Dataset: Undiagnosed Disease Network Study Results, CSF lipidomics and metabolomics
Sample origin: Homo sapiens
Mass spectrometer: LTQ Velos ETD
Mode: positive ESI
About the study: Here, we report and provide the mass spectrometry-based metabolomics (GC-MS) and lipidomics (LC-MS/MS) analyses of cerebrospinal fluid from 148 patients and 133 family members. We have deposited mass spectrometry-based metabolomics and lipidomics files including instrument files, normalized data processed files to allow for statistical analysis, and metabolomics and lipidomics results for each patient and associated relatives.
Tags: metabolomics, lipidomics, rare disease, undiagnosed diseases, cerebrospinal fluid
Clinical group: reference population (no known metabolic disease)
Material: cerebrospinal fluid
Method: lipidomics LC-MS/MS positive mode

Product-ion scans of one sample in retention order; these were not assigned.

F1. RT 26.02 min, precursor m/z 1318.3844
1300.9941 95
1258.9478 95
1233.7223 100
1131.5490 48
1113.6923 42
1100.9716 65
1086.3337 36
984.2919 59
902.6572 72
850.6876 36

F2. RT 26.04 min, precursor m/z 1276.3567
1259.1313 20
577.1597 9
503.0577 60
429.0580 100
415.0038 8
358.9753 8
355.0120 98
340.9824 25
324.9691 13
281.0388 32

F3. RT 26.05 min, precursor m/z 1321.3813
1313.1350 20
1271.7695 35
1263.2827 91
1236.2727 100
1219.9570 23
1181.0037 89
1079.5087 58
1069.8441 47
985.4073 20
931.8030 27

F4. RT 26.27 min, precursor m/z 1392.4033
1376.9440 28
1376.0184 100
1375.1406 91
1364.5602 26
1357.9246 49
1347.3154 46
1337.9542 29
1316.1090 60
1242.8254 41
1077.5814 32

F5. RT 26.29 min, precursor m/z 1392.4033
1375.8904 15
1375.1471 90
1374.1309 100
1357.0634 21
1355.9950 44
1327.2302 42
1307.0707 25
1242.9037 24
1222.5895 14
1066.7163 14

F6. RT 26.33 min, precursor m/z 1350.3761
1333.5251 7
1332.7557 8
577.1936 7
503.1239 48
429.1011 100
415.0700 7
355.0605 79
341.0127 32
325.0874 12
281.0812 18

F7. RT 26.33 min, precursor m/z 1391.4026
1373.9532 43
1355.9730 100
1326.0079 45
1301.2163 71
1183.4672 97
1112.8810 35
769.5238 34
592.4221 15

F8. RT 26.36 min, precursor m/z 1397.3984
1387.5872 88
1380.6548 30
1378.8618 61
1364.3438 37
1362.2354 100
1360.9020 42
1351.7764 49
1312.0070 78
1130.8479 34
818.5845 34

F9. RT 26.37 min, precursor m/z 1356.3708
1356.3679 100
505.1542 4
432.1295 5
431.0901 6
430.0815 6
429.0494 5
358.1583 3
357.0078 6
356.0811 5
355.0014 4

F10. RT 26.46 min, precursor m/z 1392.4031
1376.1830 86
1375.1992 100
1374.2758 23
1358.1985 64
1335.7814 22
1333.8572 29
1311.7997 29
1308.3030 31
1081.9530 21
998.1990 15

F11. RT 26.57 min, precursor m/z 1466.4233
1450.2324 49
1449.3342 86
1438.1055 46
1411.3947 35
1407.5736 94
1380.5613 82
1334.4385 42
1231.4926 52
1180.4897 30
1083.6173 100

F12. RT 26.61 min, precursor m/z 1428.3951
505.1399 47
503.0777 42
432.1738 30
431.1792 65
430.1098 68
429.1006 100
357.1710 55
356.0540 61
355.1344 88
342.0635 30

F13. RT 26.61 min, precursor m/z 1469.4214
1451.3583 26
1450.2329 37
1444.9412 15
1434.3237 32
1432.9778 23
1411.3271 45
1406.0170 21
1377.0404 100
579.1545 21
356.1269 15

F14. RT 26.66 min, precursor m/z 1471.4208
1454.0735 100
1453.0754 47
1452.1707 46
1449.2952 41
1441.8018 24
1435.5531 32
1114.0140 41
1107.3811 68
925.7465 61
631.2380 43

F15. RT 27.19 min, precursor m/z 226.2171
208.1842 13
184.1727 12
169.1615 13
168.1839 31
167.1625 58
166.1190 83
150.1421 17
141.0835 53
123.1124 12
100.1158 100

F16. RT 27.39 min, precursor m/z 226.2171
209.2060 14
208.1491 25
184.2278 12
168.1822 32
167.1406 76
166.1087 83
150.1949 21
141.1321 54
123.0957 22
100.0975 100

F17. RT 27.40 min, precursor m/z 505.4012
497.5854 24
496.8457 87
488.3321 59
487.2951 100
461.0761 16
447.3480 30
445.1473 47
283.0876 35
281.0415 34
253.2208 36

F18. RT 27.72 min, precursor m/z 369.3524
287.3015 67
259.2734 58
257.2498 59
243.2581 100
233.2339 71
203.1729 55
189.1483 47
161.1815 68
147.1402 49
135.1285 58

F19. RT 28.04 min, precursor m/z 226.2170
209.2452 9
208.1922 15
184.1442 7
180.1827 6
168.1606 26
167.1764 67
166.1494 85
141.1746 50
100.1316 100
86.1228 80

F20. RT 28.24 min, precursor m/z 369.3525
287.2952 63
273.2805 44
259.2625 57
257.2626 61
243.2368 100
233.2472 70
203.2264 51
189.2127 49
161.1907 69
147.1591 44

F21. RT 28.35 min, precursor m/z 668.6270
659.6677 26
651.6138 23
650.5654 26
610.7310 9
609.3351 7
371.3350 72
370.3754 100
369.3998 41
311.3812 22
283.3429 17

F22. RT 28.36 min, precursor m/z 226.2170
209.1624 14
208.2039 21
184.1831 11
169.2191 8
168.2159 26
167.1878 70
166.1389 79
141.1191 50
123.1352 16
100.1027 100

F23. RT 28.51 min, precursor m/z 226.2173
209.1248 12
208.1771 15
184.0234 9
167.1682 74
166.1317 100
150.1285 15
141.1744 42
123.1401 17
100.1216 89
86.1170 74

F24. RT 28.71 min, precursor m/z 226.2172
226.2206 100
208.2588 5
168.2182 8
167.1493 23
166.0843 27
150.1601 6
141.1549 13
123.1128 5
100.1103 29
86.1138 19

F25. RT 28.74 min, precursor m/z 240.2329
240.2309 100
223.1891 6
222.1467 4
181.1544 23
180.1352 12
164.2097 5
155.1924 2
141.0995 7
123.0964 2
100.1203 21

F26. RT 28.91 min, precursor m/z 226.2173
226.2204 100
209.2675 5
208.1762 6
168.1977 8
167.1479 22
166.1026 27
150.1209 5
141.0973 15
100.1234 25
86.0833 21

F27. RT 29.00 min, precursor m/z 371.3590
371.3601 100
289.2809 1
260.2462 1
244.2152 1
216.1838 1
161.1345 1
148.1206 1
147.1171 1
136.1208 1
135.1175 1

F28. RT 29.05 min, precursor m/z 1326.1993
1308.9727 72
1307.7527 100
1296.2128 81
1295.1683 29
1291.0649 33
1268.2417 88
1266.3712 39
1241.6826 30
998.0998 27
673.6126 26

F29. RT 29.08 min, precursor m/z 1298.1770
1298.1746 100
1281.7140 5
1280.3566 4
1250.2169 3
1239.2067 2
1214.0417 3
1127.2777 2
1119.0580 3
1091.5986 3
1035.9880 2

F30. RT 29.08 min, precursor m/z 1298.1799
1210.0294 87
983.1550 93
831.8831 89
828.6913 94
673.0500 100
501.0143 91
385.2292 95
269.2795 88
175.9137 86
114.8911 87
